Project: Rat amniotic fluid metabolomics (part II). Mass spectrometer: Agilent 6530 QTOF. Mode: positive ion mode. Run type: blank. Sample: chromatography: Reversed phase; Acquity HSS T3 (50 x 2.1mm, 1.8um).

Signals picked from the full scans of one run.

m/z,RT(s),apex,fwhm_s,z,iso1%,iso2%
633.432,1396,4.2e3,7,-,-,-
838.553,1396,9.7e3,10,1,53,-
837.538,1397,5.7e3,6,-,-,-
345.278,1397,4.2e3,3,-,-,-
433.362,1397,4.1e3,6,-,-,-
829.535,1397,3.7e3,4,2,100,-
836.539,1397,9.9e3,5,1,52,-
783.570,1397,5.5e3,15,-,-,-
478.334,1397,5.4e3,13,-,-,-
439.750,1397,5.0e3,7,-,-,-
880.550,1397,4.3e3,5,1,55,-
882.532,1397,4.1e3,9,1,56,67
180.117,1398,1.9e4,3,2,22,-
459.347,1398,1.2e4,3,1,28,-
543.393,1398,5.0e3,6,-,-,-
321.280,1398,2.2e4,3,1,29,-
527.407,1398,7.7e3,13,1,33,-
840.567,1398,5.9e3,8,1,59,49
664.440,1398,4.1e3,4,2,59,-
642.425,1399,5.6e3,3,2,61,-
772.547,1399,4.5e3,6,1,54,-
815.560,1399,4.3e3,11,-,-,-
314.705,1399,4.2e3,3,-,-,-
155.110,1399,1.8e4,3,2,14,-
782.566,1399,1.1e4,14,-,-,-
590.449,1399,1.1e4,5,-,-,-
196.136,1399,9.7e3,3,2,26,-
816.569,1399,6.5e3,9,-,-,-
620.912,1399,4.9e3,3,-,-,-
419.262,1400,2.8e4,12,-,-,-
290.238,1400,1.1e4,3,2,33,-
598.899,1400,4.6e3,3,-,-,-
271.263,1400,4.4e3,3,-,-,-
443.768,1400,3.9e3,10,2,61,-
431.766,1400,2.8e4,11,2,52,-
576.887,1400,5.0e3,3,-,-,-
817.561,1400,4.8e3,5,-,-,-
554.372,1401,7.5e3,2,2,63,-
758.565,1401,5.4e3,4,1,60,-
695.508,1401,2.4e4,4,1,43,14
532.360,1401,7.5e3,4,2,62,-
856.575,1402,1.9e4,3,1,55,26
573.448,1402,1.3e4,13,1,39,-
379.263,1402,7.4e3,4,2,41,-
510.346,1402,6.7e3,3,2,61,-
436.773,1402,6.5e3,4,2,78,-
834.585,1402,6.1e3,3,-,-,-
379.311,1402,4.8e3,3,-,-,-
835.577,1402,3.8e3,6,-,-,-
719.566,1402,8.0e3,3,-,-,-
870.563,1402,7.7e3,5,1,57,-
603.486,1402,6.7e3,7,-,-,-
488.334,1402,5.5e3,3,2,53,-
794.532,1402,5.5e3,7,1,54,-
741.549,1402,5.2e3,4,-,-,-
810.563,1402,5.1e3,5,1,61,-
188.978,1402,4.5e3,13,-,-,-
837.550,1403,4.9e3,7,-,-,-
862.550,1403,4.4e3,11,1,52,-
466.321,1403,4.3e3,2,2,45,-
440.756,1403,3.6e3,16,-,-,-
828.556,1403,4.7e3,4,-,-,-
865.622,1403,4.1e3,4,-,-,-
804.552,1404,1.2e4,9,1,48,-
579.466,1404,6.3e3,9,-,-,-
410.759,1404,5.1e3,11,-,-,-
427.750,1404,6.6e3,10,2,52,-
571.408,1405,1.2e4,4,1,45,-
503.385,1405,4.7e3,3,1,37,-
661.527,1405,2.3e4,3,1,39,-
350.242,1405,1.3e4,3,2,38,-
441.298,1405,9.6e3,10,1,37,-
683.507,1405,8.5e3,4,1,47,-
501.368,1405,3.9e3,5,-,-,-
168.117,1406,2.6e4,3,2,24,-
188.631,1406,2.2e4,3,2,25,-
297.279,1406,1.9e4,3,1,20,-
553.423,1406,4.6e3,9,-,-,-
316.252,1406,4.6e3,3,-,-,-
691.532,1406,4.6e3,4,-,-,-
689.512,1406,3.8e3,5,-,-,-
611.412,1406,3.8e3,4,-,-,-
587.391,1406,3.7e3,8,1,60,-
883.593,1406,1.1e4,4,1,37,-
860.601,1406,6.3e3,4,1,55,-
457.365,1407,7.7e3,4,1,29,-
449.782,1407,7.2e3,4,2,59,-
140.995,1407,2.4e4,40,-,-,-
629.460,1407,1.2e4,4,1,45,-
654.472,1407,4.5e3,15,-,-,-
214.918,1407,4.2e3,16,-,-,-
423.769,1407,3.8e3,9,2,72,-
602.481,1407,3.6e3,13,-,-,-
830.564,1408,8.8e3,10,1,59,-
882.753,1408,8.7e3,12,1,44,-
577.481,1408,6.3e3,10,1,47,-
176.953,1408,6.2e3,15,-,-,-
188.978,1408,5.8e3,16,-,-,-
158.012,1408,5.4e3,49,-,-,-
602.474,1408,3.9e3,11,-,-,-
615.436,1408,1.6e4,6,1,42,-
806.565,1408,1.5e4,13,-,-,-
808.581,1408,9.9e3,15,-,-,-
133.930,1408,5.0e3,15,-,-,-
892.702,1408,4.5e3,14,-,-,-
941.716,1408,4.2e3,13,-,-,-
603.485,1408,3.6e3,9,-,-,-
141.962,1409,9.4e3,49,-,-,-
633.376,1409,8.5e3,2,-,-,-
129.979,1409,7.0e3,63,-,-,-
677.479,1409,7.0e3,7,1,55,-
633.855,1409,5.1e3,4,-,-,-
721.522,1409,4.3e3,8,-,-,-
182.970,1409,4.2e3,12,-,-,-
736.532,1409,3.8e3,3,-,-,-
188.918,1409,3.8e3,16,-,-,-
167.013,1409,2.1e4,49,-,-,-
653.469,1409,9.0e3,14,-,-,-
174.957,1409,8.5e3,15,-,-,-
127.957,1409,7.7e3,17,-,-,-
127.981,1409,5.1e3,9,-,-,-
877.724,1409,4.8e3,12,1,64,47
139.987,1409,4.3e3,22,-,-,-
568.428,1410,2.0e4,5,1,50,15
840.570,1410,1.6e4,4,1,47,24
694.520,1410,7.9e3,3,-,-,-
853.722,1410,6.9e3,13,1,62,-
891.702,1410,6.8e3,14,-,-,-
173.962,1410,4.8e3,23,-,-,-
673.504,1410,3.8e3,6,-,-,-
881.755,1410,1.2e4,13,-,-,-
101.965,1410,1.1e4,31,-,-,-
818.584,1410,8.4e3,4,1,51,-
917.717,1410,8.2e3,9,1,63,27
169.986,1410,5.2e3,33,-,-,-
147.953,1410,4.9e3,23,-,-,-
110.009,1410,4.8e3,48,-,-,-
671.481,1410,4.2e3,7,-,-,-
907.762,1410,3.7e3,13,-,-,-
702.510,1410,3.7e3,3,-,-,-
724.495,1410,3.7e3,4,-,-,-
479.370,1411,8.8e3,4,1,34,-
679.489,1411,7.4e3,6,1,48,-
98.962,1411,6.4e3,31,-,-,-
142.992,1411,9.9e3,22,-,-,-
363.249,1411,8.7e3,4,2,42,-
717.551,1411,6.9e3,4,1,45,-
378.254,1411,6.8e3,4,-,-,-
870.581,1411,5.9e3,3,1,50,-
739.534,1411,5.2e3,4,1,44,-
856.578,1411,4.7e3,6,-,-,-
567.433,1411,3.8e3,3,-,-,-
651.441,1411,3.7e3,8,-,-,-
445.368,1412,2.2e4,4,1,32,11
687.542,1412,9.5e3,4,1,45,-
709.523,1412,8.3e3,4,1,46,-
461.361,1412,7.8e3,4,1,36,-
185.989,1412,5.7e3,39,-,-,-
947.727,1412,5.5e3,3,1,66,-
589.421,1412,4.7e3,4,-,-,-
784.584,1412,2.0e4,4,1,45,20
804.580,1412,1.7e4,3,-,-,-
271.679,1412,8.4e3,4,2,37,-
411.767,1412,6.8e3,9,2,62,-
805.566,1412,5.5e3,3,-,-,-
886.549,1412,5.4e3,4,1,53,-
892.564,1412,5.2e3,3,-,-,-
882.544,1412,5.0e3,3,-,-,-
822.064,1412,4.3e3,3,-,-,-
651.958,1412,4.2e3,3,2,112,-
422.766,1412,4.0e3,4,-,-,-
251.169,1412,3.9e3,4,-,-,-
467.352,1412,3.9e3,2,-,-,-
904.528,1412,3.6e3,5,1,47,68
810.594,1413,7.2e3,12,1,53,-
424.776,1413,5.6e3,6,-,-,-
506.364,1413,5.5e3,6,-,-,-
832.581,1413,1.6e4,6,1,57,-
116.986,1413,1.1e4,49,-,-,-
615.464,1413,6.0e3,3,-,-,-
809.583,1413,4.7e3,15,-,-,-
144.976,1413,4.4e3,11,-,-,-
453.334,1414,1.7e4,10,1,33,-
585.415,1414,3.8e3,2,-,-,-
444.774,1414,1.1e4,7,2,59,-
614.451,1414,8.9e3,4,-,-,-
592.469,1414,8.8e3,4,1,42,-
340.358,1414,5.8e3,3,-,-,-
315.713,1414,5.6e3,4,2,48,-
362.340,1414,5.3e3,2,-,-,-
433.776,1415,4.9e3,5,-,-,-
770.039,1416,8.6e3,4,1,59,23
700.527,1416,6.0e3,4,-,-,-
513.399,1416,4.7e3,3,2,63,-
782.037,1416,4.6e3,4,2,107,-
759.496,1416,2.2e4,4,1,45,16
366.236,1416,2.0e4,4,2,45,-
387.748,1416,1.4e4,5,2,45,-
728.511,1416,1.3e4,3,2,74,-
770.524,1416,1.1e4,5,-,-,-
